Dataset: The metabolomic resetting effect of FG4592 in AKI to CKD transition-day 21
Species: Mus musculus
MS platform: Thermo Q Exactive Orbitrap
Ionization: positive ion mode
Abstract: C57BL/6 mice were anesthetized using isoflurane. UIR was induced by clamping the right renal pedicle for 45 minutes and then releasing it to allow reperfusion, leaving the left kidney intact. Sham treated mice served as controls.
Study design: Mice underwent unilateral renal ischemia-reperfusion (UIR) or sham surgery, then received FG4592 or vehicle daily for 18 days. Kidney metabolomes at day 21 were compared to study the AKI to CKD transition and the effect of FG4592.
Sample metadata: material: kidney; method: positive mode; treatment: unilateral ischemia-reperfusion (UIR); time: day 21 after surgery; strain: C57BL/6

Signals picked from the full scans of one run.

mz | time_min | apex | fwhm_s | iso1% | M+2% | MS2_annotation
353.2 | 13.12 | 5.4e6 | 6 | - | - |
295.2 | 13.12 | 4.6e6 | 6 | - | - |
313.2 | 13.12 | 3.3e6 | 6 | 20 | - |
316.3 | 13.15 | 2.6e8 | 8 | - | - | C19H42NO2+
100.1 | 13.15 | 2.8e7 | 17 | - | - |
111.0 | 13.17 | 1.7e7 | 6 | - | - |
360.3 | 13.17 | 8.1e6 | 6 | 20 | 2 |
362.3 | 13.20 | 6.0e6 | 6 | - | - |
226.1 | 13.20 | 5.2e6 | 8 | 17 | - |
157.0 | 13.20 | 4.2e6 | 117 | 5 | - |
140.0 | 13.22 | 6.4e6 | 90 | - | - |
172.2 | 13.22 | 5.0e6 | 6 | - | - |
181.0 | 13.22 | 3.5e6 | 87 | - | - |
111.0 | 13.25 | 1.7e7 | 6 | - | - |
100.1 | 13.28 | 2.7e7 | 9 | - | - |
112.0 | 13.28 | 6.8e6 | 73 | - | - |
314.3 | 13.28 | 5.2e6 | 5 | 19 | - |
218.2 | 13.30 | 3.6e6 | 4 | 12 | - |
131.5 | 13.35 | 7.5e6 | 30 | - | - |
282.3 | 13.40 | 2.4e7 | 7 | - | - |
522.4 | 13.40 | 2.4e7 | 15 | 28 | 17 | LPC 18:1, C26H52NO7P [M+H]+
331.3 | 13.40 | 1.2e7 | 6 | - | - |
375.4 | 13.40 | 1.1e7 | 4 | - | - |
396.3 | 13.40 | 3.4e6 | 6 | - | - |
448.3 | 13.40 | 3.4e6 | 4 | - | - | CAR 20:4, C27H45NO4 [M+H]+
418.4 | 13.42 | 8.9e6 | 6 | 27 | - |
130.1 | 13.42 | 7.1e6 | 6 | 6 | - |
376.3 | 13.45 | 1.9e7 | 6 | 23 | - |
421.3 | 13.45 | 1.8e7 | 4 | 25 | - |
398.2 | 13.45 | 1.2e7 | 6 | 22 | - |
149.0 | 13.45 | 1.1e7 | 9 | - | - |
283.3 | 13.45 | 9.6e6 | 7 | 6 | - |
179.1 | 13.45 | 4.5e6 | 4 | - | - | C11H15O2+
782.6 | 13.47 | 1.5e7 | 30 | - | - |
313.3 | 13.47 | 7.5e6 | 6 | 29 | - |
409.2 | 13.47 | 3.0e6 | 4 | - | - |
324.3 | 13.50 | 5.2e6 | 4 | 23 | - |
256.6 | 13.50 | 3.5e6 | 6 | 12 | - |
282.3 | 13.52 | 1.2e8 | 4 | 28 | 3 |
400.4 | 13.52 | 9.6e6 | 4 | 29 | 6 | C24H50NO3+
422.4 | 13.52 | 5.9e6 | 4 | - | - |
357.4 | 13.52 | 4.5e6 | 4 | 38 | - |
546.4 | 13.52 | 4.1e6 | 19 | 29 | 9 |
282.3 | 13.55 | 1.5e8 | 6 | 22 | 2 |
524.4 | 13.55 | 5.5e7 | 12 | 27 | 6 |
100.1 | 13.55 | 2.7e7 | 16 | - | - |
331.3 | 13.55 | 1.6e7 | 12 | 19 | - |
255.6 | 13.55 | 8.1e6 | 15 | - | - |
460.3 | 13.55 | 6.4e6 | 9 | 43 | - | C26H38NO6+
239.2 | 13.55 | 4.0e6 | 15 | 15 | - |
616.2 | 13.55 | 3.6e6 | 9 | 41 | 10 |
437.2 | 13.57 | 1.4e8 | 4 | 26 | 4 |
416.2 | 13.57 | 2.7e7 | 6 | 17 | - |
453.2 | 13.57 | 2.1e7 | 6 | 28 | 2 |
313.3 | 13.57 | 1.2e7 | 10 | 21 | 4 | C19H37O3+
433.2 | 13.57 | 1.0e7 | 9 | - | - |
111.0 | 13.57 | 1.0e7 | 6 | - | - |
119.1 | 13.57 | 5.9e6 | 4 | 16 | - |
852.4 | 13.57 | 4.7e6 | 6 | 30 | 9 |
281.1 | 13.57 | 4.4e6 | 6 | 5 | - |
480.3 | 13.57 | 3.8e6 | 7 | 28 | - | C24H51NO6P+
112.0 | 13.57 | 3.7e6 | 12 | - | - |
135.1 | 13.57 | 3.6e6 | 12 | - | - |
256.6 | 13.57 | 3.2e6 | 10 | 10 | - |
282.3 | 13.60 | 1.7e8 | 7 | 19 | 2 |
756.6 | 13.60 | 2.0e7 | 21 | - | - | PC 34:3, C42H78NO8P [M+H]+
331.3 | 13.60 | 1.7e7 | 12 | 20 | 2 |
83.1 | 13.60 | 1.6e7 | 43 | 2 | - |
100.1 | 13.64 | 2.6e7 | 6 | 8 | 6 |
482.3 | 13.67 | 4.5e6 | 15 | 28 | 5 |
83.1 | 13.72 | 1.7e7 | 8 | - | - |
263.2 | 13.82 | 1.7e7 | 5 | - | - |
358.4 | 13.82 | 1.3e7 | 6 | 22 | - | C22H48NO2+
402.4 | 13.82 | 1.0e7 | 6 | 24 | - |
100.1 | 13.85 | 2.6e7 | 14 | 5 | 8 |
415.2 | 13.85 | 9.2e6 | 7 | 25 | 4 |
441.4 | 13.85 | 7.3e6 | 6 | - | - |
129.1 | 13.85 | 5.4e6 | 6 | 7 | - |
437.2 | 13.87 | 3.7e6 | 6 | 24 | - |
111.0 | 13.92 | 1.3e7 | 9 | - | - |
526.3 | 13.92 | 9.5e6 | 6 | 32 | - |
83.1 | 13.94 | 1.5e7 | 12 | 2 | - |
195.1 | 13.94 | 9.6e6 | 5 | 13 | - |
502.3 | 13.94 | 8.5e6 | 8 | - | - |
170.1 | 13.94 | 3.9e6 | 8 | - | - |
167.1 | 13.94 | 3.4e6 | 8 | 8 | - |
716.5 | 13.97 | 7.8e6 | 52 | 43 | - | PE 34:2, C39H74NO8P [M+H]+
503.3 | 13.97 | 4.8e6 | 6 | 18 | - |
782.6 | 14.00 | 2.7e7 | 30 | 48 | 15 |
756.6 | 14.00 | 2.4e7 | 21 | 46 | 16 | PC 34:3, C42H78NO8P [M+H]+
149.0 | 14.00 | 1.4e7 | 36 | - | - |
283.3 | 14.00 | 6.3e6 | 6 | 6 | - |
